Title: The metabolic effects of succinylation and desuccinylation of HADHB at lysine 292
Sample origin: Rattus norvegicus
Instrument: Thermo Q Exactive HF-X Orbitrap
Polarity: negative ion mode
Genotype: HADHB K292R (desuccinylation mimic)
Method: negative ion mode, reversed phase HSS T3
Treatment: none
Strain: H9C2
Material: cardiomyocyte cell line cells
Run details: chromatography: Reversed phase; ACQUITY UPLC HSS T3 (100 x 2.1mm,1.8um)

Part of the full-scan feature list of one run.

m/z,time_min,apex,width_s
268.2364,7.76,7.2e5,5
401.2466,7.76,5.8e5,8
234.9756,7.76,5.5e5,13
339.3252,7.78,4.6e6,8
335.1531,7.78,3.3e6,5
387.1620,7.78,3.2e6,4
307.1214,7.78,3.1e6,5
764.5297,7.78,7.6e5,11
381.2470,7.78,6.9e5,11
87.7951,7.78,4.5e5,5
91.0207,7.79,5.8e6,4
149.0088,7.79,5.0e6,6
314.0775,7.79,4.7e6,5
315.0739,7.79,2.5e6,5
719.1476,7.79,2.3e6,6
571.1115,7.79,2.2e6,5
93.0002,7.79,2.0e6,5
225.0614,7.79,1.2e6,6
150.0078,7.79,6.9e5,5
291.2330,7.79,5.4e5,9
151.0056,7.79,4.6e5,6
131.0351,7.80,5.3e6,3
297.0470,7.80,3.6e6,6
133.0508,7.80,2.6e6,4
166.0398,7.80,2.3e6,6
90.0085,7.80,2.1e6,3
167.0368,7.80,2.0e6,5
172.0617,7.80,1.8e6,5
92.0242,7.80,1.5e6,3
134.0348,7.80,1.3e6,3
91.0292,7.80,1.0e6,6
107.0242,7.80,7.7e5,5
341.3068,7.80,6.3e5,5
761.5776,7.80,4.2e5,10
130.0400,7.82,4.7e6,2
157.0511,7.82,3.2e6,2
118.0397,7.82,2.7e6,3
120.0559,7.82,2.6e6,3
143.0347,7.82,5.7e5,4
141.0158,7.83,8.1e5,13
368.3168,7.83,6.1e5,5
365.3414,7.84,5.1e6,7
242.1762,7.84,2.9e6,5
313.2369,7.84,2.0e6,6
157.1220,7.84,1.3e6,5
340.2873,7.84,1.3e6,8
381.3361,7.84,8.7e5,5
293.2478,7.84,6.2e5,9
322.2745,7.84,4.7e5,4
331.2643,7.85,1.2e6,5
367.3210,7.87,4.6e5,25
113.0233,7.87,4.3e5,9
411.1486,7.88,2.3e6,2
313.2750,7.88,2.2e6,7
407.2480,7.88,1.6e6,5
304.2350,7.88,1.3e6,10
381.3726,7.88,4.8e5,5
375.2577,7.89,8.1e5,22
448.2748,7.89,7.6e5,6
574.4891,7.89,6.7e5,6
295.2284,7.90,1.9e6,5
339.2542,7.90,9.8e5,4
383.3521,7.90,7.7e5,10
543.4077,7.90,5.7e5,5
446.3309,7.92,4.0e6,12
355.1578,7.92,3.9e6,4
291.2105,7.92,3.4e6,5
323.2578,7.92,2.8e6,5
269.2115,7.92,2.7e6,8
309.2429,7.92,2.1e6,5
293.2069,7.92,1.4e6,4
136.8616,7.92,1.2e6,16
354.2473,7.92,1.1e6,6
279.2690,7.92,1.1e6,4
583.0385,7.92,1.0e6,7
256.3049,7.92,9.5e5,4
254.1663,7.92,9.4e5,5
416.2846,7.92,8.2e5,11
479.3570,7.92,6.6e5,5
821.5193,7.92,6.1e5,6
367.2832,7.92,6.0e5,5
585.0237,7.92,5.9e5,5
484.2768,7.92,5.5e5,8
421.0176,7.92,5.2e5,9
339.2889,7.93,5.2e6,4
315.2540,7.93,3.9e6,6
337.3114,7.93,3.1e6,5
337.2753,7.93,2.9e6,5
474.3609,7.93,2.9e6,11
152.0010,7.93,2.1e6,7
472.3473,7.93,1.8e6,16
721.1284,7.93,1.8e6,7
722.1275,7.93,1.4e6,3
369.3015,7.93,1.2e6,5
344.2433,7.93,1.1e6,13
381.2306,7.93,1.1e6,5
362.2832,7.93,1.0e6,4
293.2837,7.93,9.0e5,4
546.4187,7.93,8.3e5,8
406.2443,7.93,8.3e5,10
329.2681,7.93,7.5e5,6
327.2888,7.93,7.3e5,8
770.4997,7.93,6.1e5,11
818.5069,7.93,6.0e5,5
314.2515,7.93,5.0e5,23
283.2263,7.93,4.4e5,6
303.2317,7.94,5.6e6,10
268.2271,7.94,1.2e6,3
401.2725,7.94,1.2e6,9
598.4978,7.94,9.1e5,8
724.1210,7.94,9.1e5,6
463.2830,7.94,8.2e5,12
865.4997,7.94,7.5e5,7
378.2232,7.94,5.0e5,8
488.1589,7.94,4.3e5,6
569.5126,7.95,2.1e6,3
283.1110,7.95,1.2e6,11
447.0621,7.95,9.0e5,24
270.2518,7.95,7.1e5,9
395.2595,7.95,6.8e5,6
131.0350,7.97,3.9e6,5
130.0400,7.97,2.5e6,8
157.0511,7.97,2.4e6,5
118.0401,7.97,1.6e6,5
373.2958,7.97,1.1e6,5
122.0350,7.97,8.3e5,8
173.0821,7.97,6.5e5,6
83.0241,7.98,5.9e6,5
145.0510,7.98,5.8e6,4
133.0507,7.98,2.2e6,4
355.2838,7.98,2.1e6,6
132.0554,7.98,2.0e6,7
171.0667,7.98,2.0e6,3
92.0242,7.98,1.9e6,5
159.0670,7.98,1.7e6,3
121.0507,7.98,1.5e6,5
134.0349,7.98,1.3e6,5
205.0726,7.98,1.2e6,8
163.0614,7.98,1.1e6,6
158.0461,7.98,8.2e5,5
341.3055,7.98,4.8e5,9
89.0234,7.99,5.7e6,5
373.0437,7.99,2.7e6,22
572.4827,7.99,2.4e6,13
371.0638,7.99,1.6e6,5
363.1848,7.99,1.2e6,5
413.2829,7.99,8.1e5,5
307.1213,7.99,5.9e5,6
299.0438,7.99,5.4e5,17
342.2670,7.99,4.5e5,14
537.4867,8.00,5.9e6,5
563.5038,8.00,4.5e6,3
317.2253,8.00,2.0e6,5
253.2169,8.00,5.7e5,8
96.0081,8.00,5.0e5,10
182.0457,8.00,4.1e5,6
327.2534,8.02,3.9e6,4
101.0232,8.02,8.7e5,17
171.1015,8.02,8.7e5,5
108.0194,8.02,7.9e5,7
335.1537,8.02,6.4e5,4
387.1618,8.02,5.4e5,5
99.0077,8.02,5.4e5,15
229.2137,8.02,5.1e5,15
185.0449,8.02,5.1e5,6
381.3721,8.02,5.1e5,15
321.2094,8.02,4.7e5,6
143.0705,8.02,4.6e5,9
351.1845,8.03,5.8e6,6
375.2657,8.03,9.2e5,4
137.0233,8.03,5.5e5,15
431.0318,8.03,5.2e5,12
250.1442,8.03,4.1e5,11
87.0077,8.04,2.7e6,17
399.3109,8.04,8.8e5,4
596.5305,8.04,5.3e5,8
233.1536,8.04,4.8e5,11
719.1472,8.04,4.7e5,5
188.9509,8.04,4.5e5,14
325.3111,8.04,4.5e5,5
286.2201,8.06,3.4e6,6
167.0369,8.06,1.2e6,9
183.0039,8.06,1.1e6,9
113.0233,8.06,4.4e5,14
386.2724,8.07,1.4e6,6
166.0387,8.07,1.4e6,11
225.0616,8.07,7.6e5,12
149.0087,8.08,3.7e6,11
224.0276,8.08,2.4e6,14
790.5480,8.08,7.0e5,11
436.2009,8.08,4.2e5,9
157.1223,8.08,4.2e5,9
283.2654,8.09,2.6e6,11
793.1683,8.09,2.2e6,9
639.5575,8.09,1.6e6,5
411.1506,8.09,5.0e5,6
307.2640,8.12,2.4e6,6
293.2479,8.12,1.0e6,9
138.0188,8.12,6.6e5,17
327.2886,8.12,4.5e5,11
118.0397,8.13,1.5e6,4
129.0546,8.13,9.8e5,17
111.0187,8.13,5.5e5,12
85.0031,8.13,4.6e5,8
572.4773,8.14,1.6e6,8
353.2674,8.14,5.5e5,8
312.2986,8.14,4.3e5,14
89.0233,8.16,5.6e6,6
301.2375,8.16,1.3e6,22
518.3868,8.16,4.9e5,27
351.2671,8.17,5.6e5,4
362.2383,8.17,4.6e5,9
409.4049,8.17,4.4e5,5
367.3210,8.18,4.5e5,5
544.4502,8.19,1.6e6,7
291.2101,8.19,1.3e6,5
420.2234,8.19,1.1e6,11
255.1915,8.19,9.1e5,9
115.0025,8.19,4.7e5,20
309.1732,8.19,4.5e5,18
473.3469,8.19,4.3e5,12
356.2636,8.21,1.5e6,7
355.1579,8.21,1.4e6,5
510.2914,8.21,9.3e5,24
771.5115,8.21,8.2e5,28
841.5049,8.21,6.8e5,27
867.5123,8.21,5.4e5,8
388.2520,8.21,5.1e5,11
454.2742,8.21,4.9e5,16
90.0085,8.22,1.8e6,4
378.2220,8.22,8.4e5,7
279.2693,8.22,4.7e5,4
157.0509,8.23,2.0e6,4
171.0666,8.23,1.6e6,4
186.0772,8.23,1.5e6,4
132.0554,8.23,1.4e6,3
121.0506,8.23,1.2e6,4
134.0348,8.23,1.2e6,4
116.0241,8.23,8.1e5,5
169.0506,8.23,4.7e5,4
136.0505,8.23,4.2e5,10
145.0505,8.25,5.7e6,4
131.0351,8.25,4.7e6,4
133.0507,8.25,1.9e6,5
118.0397,8.25,1.8e6,3
198.0780,8.25,1.1e6,5
159.0660,8.25,1.1e6,7
225.0885,8.25,9.9e5,7
421.3683,8.25,9.5e5,6
595.1552,8.25,7.2e5,3
200.0934,8.25,5.2e5,5
363.1847,8.25,4.8e5,5
185.0821,8.25,4.4e5,5
700.5539,8.26,1.2e6,6
481.3115,8.26,5.2e5,16
351.2882,8.27,5.2e6,5
307.2996,8.27,2.9e6,4
627.5578,8.27,1.9e6,4
764.5188,8.27,1.9e6,20
339.2885,8.27,1.2e6,4
698.5147,8.27,7.6e5,20
639.5575,8.27,7.4e5,5
420.2976,8.27,4.7e5,6
387.2671,8.28,5.6e5,5
119.9748,8.28,4.4e5,33
480.3103,8.30,2.2e6,20
372.2751,8.30,9.4e5,14
760.5322,8.30,8.7e5,20
772.5249,8.31,5.1e6,19
720.4949,8.31,3.8e6,21
464.3131,8.31,2.9e6,21
762.5046,8.31,1.3e6,18
765.5305,8.31,1.1e6,18
788.5236,8.31,9.9e5,15
751.5382,8.31,8.1e5,6
776.5556,8.31,7.3e5,15
714.5100,8.31,6.8e5,17
341.3059,8.31,6.3e5,4
725.5253,8.31,6.2e5,24
80.2790,8.31,6.2e5,20
737.5372,8.31,5.7e5,22
739.5071,8.31,4.8e5,21
708.4916,8.31,4.5e5,10
600.5127,8.32,2.2e6,18
688.4876,8.32,5.4e5,18
857.5189,8.32,4.1e5,8
296.2591,8.34,2.3e6,4
672.4992,8.34,5.2e5,22
83.0238,8.35,5.0e6,3
130.0400,8.35,3.3e6,3
157.0512,8.35,3.3e6,3
172.0619,8.35,3.1e6,3
90.0086,8.35,2.9e6,3
133.0508,8.35,2.9e6,3
703.2170,8.35,2.7e6,4
84.0078,8.35,2.6e6,6
92.0242,8.35,2.4e6,3
213.0889,8.35,1.9e6,6
158.0458,8.35,1.2e6,4
353.3049,8.35,7.7e5,5
169.0511,8.35,6.8e5,6
112.0506,8.35,5.2e5,9
821.5320,8.35,4.9e5,7
199.0726,8.35,4.6e5,8
170.0459,8.35,4.5e5,5
730.2404,8.35,4.5e5,4
427.2983,8.36,4.0e6,6
724.5190,8.36,2.6e6,23
736.5331,8.36,1.1e6,16
734.5146,8.36,8.5e5,21
794.4991,8.36,8.1e5,24
767.5496,8.36,5.2e5,16
789.5235,8.36,4.6e5,18
750.5420,8.37,2.7e6,5
790.5362,8.37,1.8e6,22
509.4567,8.37,1.8e6,11
338.2509,8.37,1.6e6,5
425.2012,8.37,1.1e6,5
147.0838,8.37,6.9e5,5
763.5063,8.37,6.7e5,16
744.4864,8.37,4.4e5,28
130.0400,8.40,3.6e6,3
157.0511,8.40,3.3e6,3
118.0397,8.40,2.9e6,3
172.0618,8.40,2.6e6,3
171.0667,8.40,2.2e6,3
106.0432,8.40,1.5e6,7
159.0660,8.40,1.4e6,6
188.0936,8.40,5.9e5,8
252.1001,8.40,5.8e5,9
106.0313,8.40,4.7e5,8
510.4586,8.42,6.4e5,9
843.5132,8.42,5.7e5,36
365.3041,8.44,5.7e5,5
83.0237,8.45,4.3e6,3
84.0079,8.45,2.8e6,3
133.0507,8.45,2.7e6,3
213.0887,8.45,1.3e6,3
184.0621,8.45,9.8e5,10
751.5367,8.45,5.8e5,14
743.4843,8.46,5.2e5,34
314.0774,8.48,5.4e6,5
297.0468,8.48,3.9e6,5
149.0084,8.48,3.8e6,4
315.0739,8.48,3.0e6,4
93.0000,8.48,2.5e6,4
645.1322,8.48,1.5e6,4
647.1252,8.48,1.3e6,4
166.0391,8.48,1.3e6,5
646.1267,8.48,8.1e5,4
225.0616,8.48,7.9e5,5
283.1104,8.48,7.2e5,24
597.4849,8.48,7.0e5,5
770.5106,8.48,5.6e5,5
869.1879,8.48,5.0e5,14
491.2813,8.48,4.1e5,17
570.4671,8.49,5.1e6,7
167.0368,8.49,1.3e6,5
350.3044,8.49,1.1e6,5
396.3117,8.49,7.6e5,8
490.2792,8.51,2.0e6,22
323.2579,8.51,1.6e6,6
594.5099,8.51,5.7e5,7
373.0434,8.53,2.1e6,16
351.2882,8.53,1.6e6,5
341.2694,8.53,1.5e6,5
307.2996,8.53,8.5e5,5
119.0337,8.54,5.2e6,3
84.0080,8.54,3.8e6,2
368.2622,8.54,4.1e5,31
395.2726,8.55,5.6e6,5
394.2779,8.55,3.1e6,5
427.2983,8.55,3.1e6,8
627.5583,8.55,1.2e6,3
495.3510,8.55,4.3e5,4
382.2970,8.56,5.6e5,5
398.3079,8.58,5.4e5,13
297.2785,8.59,3.0e6,5
296.2582,8.59,2.1e6,3
790.5480,8.59,9.8e5,6
234.9755,8.59,7.3e5,9
431.0318,8.59,4.6e5,5
91.0287,8.60,2.1e6,3
311.2937,8.60,9.3e5,7
188.0934,8.60,8.0e5,3
425.2010,8.60,7.3e5,4
134.0714,8.60,6.4e5,3
353.3045,8.60,5.8e5,11
239.1047,8.60,5.7e5,3
82.0286,8.60,5.4e5,6
421.3686,8.60,4.7e5,5
309.2793,8.60,4.3e5,8
157.0511,8.62,5.3e6,3
118.0397,8.62,4.7e6,3
120.0554,8.62,3.8e6,3
92.0242,8.62,3.3e6,4
132.0555,8.62,3.2e6,3
171.0667,8.62,2.8e6,3
90.0085,8.62,2.8e6,3
147.0667,8.62,2.6e6,4
